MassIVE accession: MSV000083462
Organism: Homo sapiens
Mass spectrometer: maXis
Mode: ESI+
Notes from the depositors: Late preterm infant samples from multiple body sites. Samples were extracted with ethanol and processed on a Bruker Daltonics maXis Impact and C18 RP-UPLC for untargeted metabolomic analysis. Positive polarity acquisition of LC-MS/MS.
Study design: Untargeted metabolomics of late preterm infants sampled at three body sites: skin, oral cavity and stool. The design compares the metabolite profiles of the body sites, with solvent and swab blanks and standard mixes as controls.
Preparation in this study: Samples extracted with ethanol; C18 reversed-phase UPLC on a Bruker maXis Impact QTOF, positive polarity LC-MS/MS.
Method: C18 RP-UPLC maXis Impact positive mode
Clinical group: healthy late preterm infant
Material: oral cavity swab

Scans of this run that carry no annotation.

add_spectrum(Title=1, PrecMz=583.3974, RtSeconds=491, peakList={117.0910: 3, 175.1347: 2, 189.1170: 3, 267.1580: 4, 295.0898: 2, 313.1938: 2, 337.1131: 3, 483.3762: 5, 505.3351: 3, 580.3981: 2, 581.3779: 4, 581.4102: 4, 583.3993: 100})

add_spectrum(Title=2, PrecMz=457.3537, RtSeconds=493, peakList={107.0877: 5, 127.0407: 5, 143.0863: 4, 187.1539: 5, 199.0237: 8, 341.2778: 5, 390.3492: 6, 423.3344: 6, 437.3437: 14, 438.3502: 7, 439.3479: 4, 441.3405: 12, 455.3003: 5, 455.3511: 12, 457.3528: 100})

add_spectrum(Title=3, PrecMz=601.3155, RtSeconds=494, peakList={177.0309: 3, 179.0693: 13, 180.0728: 2, 259.0362: 16, 260.0393: 2, 315.0991: 40, 316.1013: 5, 443.1832: 4, 471.1787: 10, 472.1818: 2, 499.2459: 10, 500.2477: 3, 501.2603: 4, 527.2415: 16, 528.2444: 4, 545.2518: 15, 546.2549: 3, 601.3159: 100})

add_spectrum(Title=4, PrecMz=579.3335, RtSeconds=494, peakList={152.9953: 6, 162.9803: 8, 180.9909: 49, 199.0014: 9, 216.9917: 7, 219.0054: 9, 235.0018: 33, 237.0538: 9, 244.9857: 19, 262.9968: 100, 264.0007: 9, 281.0076: 4, 291.0665: 4, 293.1165: 4, 319.0600: 14, 375.1246: 5, 393.1318: 6, 449.1964: 7})

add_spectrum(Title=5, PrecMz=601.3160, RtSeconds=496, peakList={177.0302: 3, 179.0694: 14, 259.0363: 15, 315.0990: 36, 316.1021: 5, 443.1824: 4, 445.1975: 2, 471.1802: 10, 472.1846: 2, 489.1904: 2, 499.2456: 10, 500.2487: 3, 501.2619: 4, 527.2412: 16, 528.2449: 4, 545.2526: 18, 546.2578: 4, 601.3160: 100})

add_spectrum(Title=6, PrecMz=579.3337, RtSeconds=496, peakList={152.9958: 7, 162.9801: 8, 180.9914: 49, 199.0015: 9, 216.9905: 7, 219.0062: 9, 235.0016: 34, 237.0540: 9, 244.9863: 19, 262.9970: 100, 264.0002: 10, 281.0095: 4, 291.0643: 4, 293.1167: 3, 319.0601: 15, 375.1226: 5, 393.1347: 5, 449.1971: 7})

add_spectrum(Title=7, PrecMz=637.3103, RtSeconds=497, peakList={147.1183: 7, 239.0488: 3, 325.2006: 3, 337.0251: 22, 338.0298: 3, 393.0882: 31, 394.0920: 6, 469.1216: 4, 525.1837: 28, 526.1879: 10, 581.2469: 100, 582.2502: 31, 583.2518: 6, 637.3105: 43})

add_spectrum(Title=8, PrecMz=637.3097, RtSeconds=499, peakList={147.1180: 7, 239.0488: 5, 337.0256: 28, 338.0286: 3, 393.0884: 38, 394.0933: 6, 469.1205: 5, 525.1830: 33, 526.1870: 10, 581.2465: 100, 582.2499: 33, 583.2526: 6, 637.3090: 34})

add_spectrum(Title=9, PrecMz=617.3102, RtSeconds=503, peakList={179.0688: 13, 259.0377: 10, 269.1379: 17, 315.1002: 28, 317.1779: 10, 333.1061: 9, 389.1757: 8, 393.9718: 13, 455.9879: 8, 475.9966: 8, 477.9909: 23, 540.0108: 60, 543.2327: 8, 558.0212: 17, 613.9214: 9, 614.4307: 8, 615.4356: 11, 617.3109: 100})

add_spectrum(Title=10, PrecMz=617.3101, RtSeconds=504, peakList={179.0693: 11, 259.0366: 13, 269.1387: 19, 315.0992: 36, 317.1708: 8, 331.9552: 8, 389.1718: 14, 413.9751: 9, 455.9890: 9, 475.9962: 12, 477.9903: 14, 540.0097: 58, 543.2360: 9, 558.0207: 19, 561.2495: 12, 614.4289: 8, 615.4326: 13, 617.3099: 100})

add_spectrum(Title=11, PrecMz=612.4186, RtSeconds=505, peakList={109.1032: 2, 175.1337: 2, 179.0707: 3, 180.9943: 2, 259.0337: 2, 269.1405: 6, 283.2643: 2, 315.0975: 6, 317.1751: 5, 389.1669: 2, 389.2554: 4, 505.3345: 3, 609.3451: 4, 609.3995: 4, 609.4228: 5, 609.9152: 3, 610.3320: 3, 612.4203: 100})

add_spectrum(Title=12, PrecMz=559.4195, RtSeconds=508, peakList={233.1168: 3, 261.1451: 3, 519.3055: 12, 520.3160: 7, 557.3849: 3, 559.4214: 100})

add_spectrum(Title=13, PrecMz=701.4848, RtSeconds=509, peakList={263.0534: 1, 309.2823: 2, 310.2875: 2, 311.2882: 1, 337.1023: 1, 365.1404: 2, 401.2256: 1, 407.0602: 1, 698.4865: 1, 699.4174: 1, 701.4842: 100})

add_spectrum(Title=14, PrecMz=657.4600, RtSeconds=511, peakList={309.2825: 1, 310.2764: 2, 311.2852: 1, 337.1039: 2, 338.1065: 2, 525.3020: 1, 655.3379: 1, 655.4528: 2, 657.4582: 100})

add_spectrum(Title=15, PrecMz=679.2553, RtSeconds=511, peakList={309.2811: 3, 337.1068: 46, 338.1094: 10, 365.1375: 100, 366.1402: 22, 367.1439: 4, 677.4378: 2})

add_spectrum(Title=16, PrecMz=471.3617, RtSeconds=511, peakList={107.0851: 5, 121.1025: 5, 133.1024: 5, 337.1067: 9, 469.3584: 12, 471.3676: 100})

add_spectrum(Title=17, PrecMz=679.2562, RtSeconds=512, peakList={337.1064: 46, 338.1088: 9, 365.1381: 100, 366.1410: 22, 367.1440: 2, 677.4478: 2})

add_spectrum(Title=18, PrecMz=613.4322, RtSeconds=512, peakList={121.1009: 1, 277.2212: 1, 311.2895: 2, 317.1757: 6, 319.1913: 1, 337.1091: 3, 610.3441: 2, 611.3174: 1, 611.4118: 23, 611.9150: 15, 613.4321: 100})

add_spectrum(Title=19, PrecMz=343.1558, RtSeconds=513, peakList={105.0348: 84, 106.0387: 6, 163.0763: 100, 164.0805: 10, 324.3245: 11, 325.3333: 4})

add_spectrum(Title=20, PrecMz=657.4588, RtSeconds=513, peakList={337.1070: 7, 338.1119: 7, 339.1103: 10, 340.1100: 8, 654.4054: 4, 654.4619: 6, 655.4274: 5, 655.9189: 4, 657.4587: 100})

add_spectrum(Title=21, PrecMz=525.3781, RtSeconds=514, peakList={163.1143: 2, 211.0956: 5, 217.1598: 3, 522.5977: 12, 523.3607: 23, 523.6020: 8, 525.3777: 100})

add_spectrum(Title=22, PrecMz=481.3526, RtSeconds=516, peakList={105.0337: 5, 337.1040: 6, 478.3380: 7, 479.3526: 7, 481.3527: 100})

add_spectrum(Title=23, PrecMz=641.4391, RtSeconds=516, peakList={117.0892: 2, 157.1234: 1, 175.1313: 2, 227.1270: 2, 297.2776: 2, 306.1620: 1, 313.2050: 2, 325.2006: 8, 337.1082: 8, 447.3022: 2, 455.3381: 2, 529.3729: 2, 638.4202: 2, 639.4373: 3, 641.4379: 100})

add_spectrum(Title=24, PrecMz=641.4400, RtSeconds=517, peakList={157.1056: 2, 157.1238: 1, 175.1308: 1, 233.1763: 1, 303.1411: 1, 305.1556: 3, 325.1998: 9, 337.1054: 7, 338.1074: 2, 389.2559: 2, 429.2789: 1, 447.2958: 2, 505.3460: 1, 563.3779: 2, 638.4410: 2, 639.4155: 2, 639.4506: 3, 641.4384: 100})

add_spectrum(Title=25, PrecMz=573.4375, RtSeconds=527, peakList={149.0625: 2, 261.1094: 4, 337.1076: 13, 338.1072: 3, 365.1328: 3, 571.4093: 3, 571.4443: 2, 573.4372: 100})

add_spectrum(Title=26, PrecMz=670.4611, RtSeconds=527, peakList={117.0908: 4, 175.1364: 3, 186.1236: 2, 337.1054: 2, 365.1365: 4, 621.4167: 2, 667.4422: 3, 667.5060: 8, 668.4492: 2, 668.5167: 5, 670.4611: 100})

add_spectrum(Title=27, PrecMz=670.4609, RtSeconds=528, peakList={117.0910: 4, 175.1331: 4, 186.1248: 2, 233.1772: 1, 283.2641: 1, 325.1960: 2, 337.1080: 2, 365.1382: 4, 389.2562: 2, 447.2953: 2, 505.3329: 2, 563.3834: 2, 621.4172: 1, 667.4431: 2, 667.5128: 4, 668.5149: 2, 670.4611: 100})

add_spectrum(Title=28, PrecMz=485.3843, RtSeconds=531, peakList={466.3991: 8, 485.3848: 100})

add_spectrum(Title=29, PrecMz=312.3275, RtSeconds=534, peakList={88.0774: 23, 105.0343: 35, 116.9723: 3, 125.0612: 3, 149.0607: 75, 150.0662: 5, 310.3103: 3, 312.3276: 100})

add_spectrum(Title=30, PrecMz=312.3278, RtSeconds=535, peakList={88.0773: 11, 105.0343: 25, 116.9739: 5, 118.9655: 3, 135.0825: 15, 136.0792: 3, 139.9890: 5, 149.0609: 100, 150.0651: 3, 312.3265: 59})
